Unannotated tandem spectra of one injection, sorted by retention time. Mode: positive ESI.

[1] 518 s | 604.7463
117.097   999
175.136   927
505.338   898
389.253   777
447.296   702
553.317   698
495.275   620
331.213   596
563.376   596
437.238   589
313.204   572
369.358   540
115.081   526
133.091   502
371.240   495
462.287   485
157.129   468
255.162   439

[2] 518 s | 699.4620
699.461   999
117.097   48
175.137   36
447.263   36
679.427   33
670.458   33
389.251   27
621.384   24
186.129   24
670.962   24
115.082   24
563.343   23
233.180   22
389.217   22
505.300   20
99.088   20
157.126   20
157.109   19

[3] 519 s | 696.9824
117.098   999
175.138   731
233.178   560
670.457   425
389.255   421
99.087   381
157.128   373
447.287   371
447.262   360
679.425   313
389.222   308
621.388   301
115.082   279
505.320   273
563.335   270
117.061   248
157.108   242
186.131   234

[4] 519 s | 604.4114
389.255   999
447.296   898
175.138   821
505.336   711
117.097   682
553.325   682
604.405   670
437.235   624
563.381   617
495.281   603
133.091   562
601.386   552
177.120   526
331.213   514
404.242   514
506.340   473
89.066   440
313.205   435

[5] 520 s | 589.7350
389.251   999
505.334   997
175.138   911
567.340   726
393.212   697
447.294   688
451.254   555
133.091   537
117.097   530
586.381   517
371.239   489
331.213   485
563.376   469
509.295   420
585.382   350
115.082   336
157.131   336
157.107   327

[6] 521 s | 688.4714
685.114   999
117.097   888
685.457   875
684.780   843
117.061   673
175.138   576
621.379   524
447.256   473
679.421   471
505.300   462
563.348   390
115.082   378
389.222   378
87.050   368
233.181   355
389.252   351
447.292   325
686.448   322

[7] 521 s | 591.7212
591.722   999
447.294   112
117.098   102
389.253   78
505.337   67
175.138   66
393.214   51
429.286   49
563.372   47
567.348   46
133.092   45
99.087   43
313.200   43
382.222   40
527.338   38
331.212   37
448.294   36
589.371   35

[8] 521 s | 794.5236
794.522   999
117.097   65
175.139   53
447.296   38
157.109   35
233.178   33
695.416   31
389.253   28
637.379   27
753.469   27
99.086   26
157.128   25
103.045   25
791.511   24
405.211   23
505.339   23
115.082   22
791.845   22

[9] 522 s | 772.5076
772.508   999
117.097   69
175.138   61
389.253   37
447.296   32
477.267   30
186.129   30
157.125   29
651.393   28
593.352   27
103.046   27
709.431   26
419.227   26
535.311   25
157.112   25
233.181   25
767.475   22
505.334   22

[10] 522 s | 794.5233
794.522   999
175.138   56
389.255   54
117.097   54
186.129   42
233.180   35
447.294   35
695.419   34
505.337   33
637.378   31
157.127   30
521.295   29
103.046   28
579.338   27
753.464   25
99.087   24
347.166   22
115.082   22

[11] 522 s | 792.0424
117.098   999
175.138   558
389.252   547
157.128   528
447.298   526
788.534   520
115.082   504
233.179   439
186.129   403
99.087   365
157.109   360
108.092   336
505.338   314
789.032   307
521.304   282
753.461   276
695.421   269
788.033   247

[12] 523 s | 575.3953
447.292   999
505.334   809
117.097   802
389.254   761
331.213   500
349.186   458
523.304   435
407.231   419
175.138   416
157.129   391
371.243   389
465.275   375
313.201   338
563.372   328
573.418   308
291.224   291
534.342   289
89.066   282

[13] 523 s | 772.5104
772.509   999
117.097   70
175.138   58
186.129   47
447.296   38
233.179   34
157.109   32
389.251   32
709.433   31
593.355   31
651.393   30
767.476   29
99.088   27
157.127   27
419.226   26
477.268   25
535.311   24
505.336   23

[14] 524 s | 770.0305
117.098   999
175.138   839
767.480   382
389.253   338
157.109   324
651.393   317
505.337   314
99.087   310
766.512   296
419.229   295
186.130   290
233.178   289
709.445   278
447.294   267
157.128   264
593.355   264
103.046   257
477.271   231

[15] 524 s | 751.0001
750.997   999
747.823   97
117.098   72
748.152   61
175.138   59
433.241   50
747.483   47
723.450   42
186.129   42
389.254   39
447.297   37
157.127   32
491.286   31
665.407   29
549.325   29
748.491   28
505.337   26
157.110   25

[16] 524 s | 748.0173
117.097   999
745.182   995
744.846   942
175.138   841
745.519   820
186.129   714
447.296   581
389.254   514
745.843   503
233.181   485
607.367   466
115.082   442
665.407   442
433.243   439
723.449   426
549.329   408
157.127   399
491.288   387

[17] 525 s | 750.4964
750.495   999
747.487   62
747.820   58
117.097   54
748.157   50
175.137   41
389.257   37
433.245   34
447.294   33
491.286   33
665.410   30
157.110   29
723.451   29
186.129   27
607.369   26
375.201   24
103.046   23
505.340   23

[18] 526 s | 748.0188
117.098   999
745.181   855
175.139   679
745.517   674
744.848   642
447.293   518
433.244   465
233.179   431
607.370   424
491.285   414
665.407   400
505.337   398
157.127   391
186.130   386
99.087   377
389.254   375
723.449   366
103.046   350

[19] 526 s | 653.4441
117.097   999
447.295   815
175.138   786
389.254   570
563.378   507
505.340   463
115.081   390
583.332   386
641.378   365
133.092   356
87.051   352
233.178   318
525.287   304
99.087   298
313.204   294
331.210   261
89.068   244
157.130   228

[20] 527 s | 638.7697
117.097   999
389.253   671
133.092   637
563.384   627
447.296   557
481.263   492
621.414   481
175.139   443
233.180   414
115.082   410
331.214   403
505.337   399
313.205   373
597.349   331
157.127   304
371.243   293
177.118   258
89.067   250

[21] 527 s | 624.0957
622.030   999
117.098   657
389.255   547
175.139   504
447.294   499
621.416   477
133.091   471
331.211   457
611.361   419
157.127   413
621.073   404
563.377   386
505.335   380
491.312   332
433.272   326
89.066   317
177.117   301
144.083   283

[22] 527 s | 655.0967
655.096   999
117.098   241
505.334   239
447.294   223
389.253   190
621.420   132
563.384   110
99.088   108
175.138   107
233.179   95
313.203   86
641.372   78
448.296   75
371.245   74
157.126   74
506.332   72
535.332   72
331.212   67

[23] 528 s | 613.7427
611.068   999
610.734   922
611.403   514
611.736   250
389.255   92
612.072   82
117.097   80
447.299   57
175.138   54
115.082   54
505.333   53
99.087   49
313.201   40
233.182   40
563.373   35
87.052   35
331.211   32
523.273   31

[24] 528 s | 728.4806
728.481   999
117.097   95
447.295   43
175.137   42
389.255   40
233.179   30
505.333   30
447.262   29
186.128   29
679.437   28
563.342   27
621.384   26
505.306   26
117.061   25
157.109   25
389.217   25
157.128   24
699.481   23

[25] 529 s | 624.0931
117.098   999
622.029   723
389.251   616
611.362   609
505.334   545
447.297   498
621.417   494
133.091   474
563.381   472
371.244   421
233.180   395
437.239   354
495.280   346
553.320   340
175.139   329
177.115   328
549.347   324
157.127   303

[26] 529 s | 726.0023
117.097   999
175.138   845
233.179   459
389.218   453
447.261   444
447.297   426
389.252   394
563.344   394
157.128   366
679.429   350
186.127   309
505.338   306
505.304   303
115.081   285
99.089   272
108.093   270
157.108   267
117.062   254

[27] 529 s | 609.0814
117.098   999
447.291   941
175.139   740
389.252   732
606.389   617
505.338   567
606.055   559
563.380   462
115.081   436
157.127   423
133.091   421
99.086   417
331.213   345
233.178   332
371.240   308
527.327   298
606.727   293
567.336   292

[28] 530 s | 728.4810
728.481   999
117.097   59
175.138   45
447.291   41
389.252   38
505.303   36
563.341   36
233.179   32
679.437   31
621.380   27
389.216   27
563.372   26
157.127   24
115.082   23
699.479   22
157.110   22
186.126   21
99.086   20

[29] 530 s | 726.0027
117.097   999
175.137   685
447.292   489
389.252   419
505.338   400
505.301   385
447.261   382
233.179   350
699.480   337
313.202   336
563.340   323
157.128   311
679.425   285
621.390   285
722.485   271
117.062   270
157.108   245
699.978   234

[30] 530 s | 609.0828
447.296   999
117.097   947
175.139   842
389.252   778
393.213   653
505.336   625
563.375   566
331.210   490
606.057   481
509.296   468
133.091   419
313.204   379
451.251   370
99.086   361
605.721   356
498.314   307
233.179   306
89.067   293

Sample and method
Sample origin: Mus musculus
Mass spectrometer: impact
Run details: time: day 64 post-infection; method: LC-MS C18 positive ESI, maXis Impact; health: Chagas disease (infected); treatment: Trypanosoma cruzi infection (CL+Luc); latitude and longitude as deposited: 32.84 N, 117.26 W; material: feces; extract: 50% methanol; infection phase: post
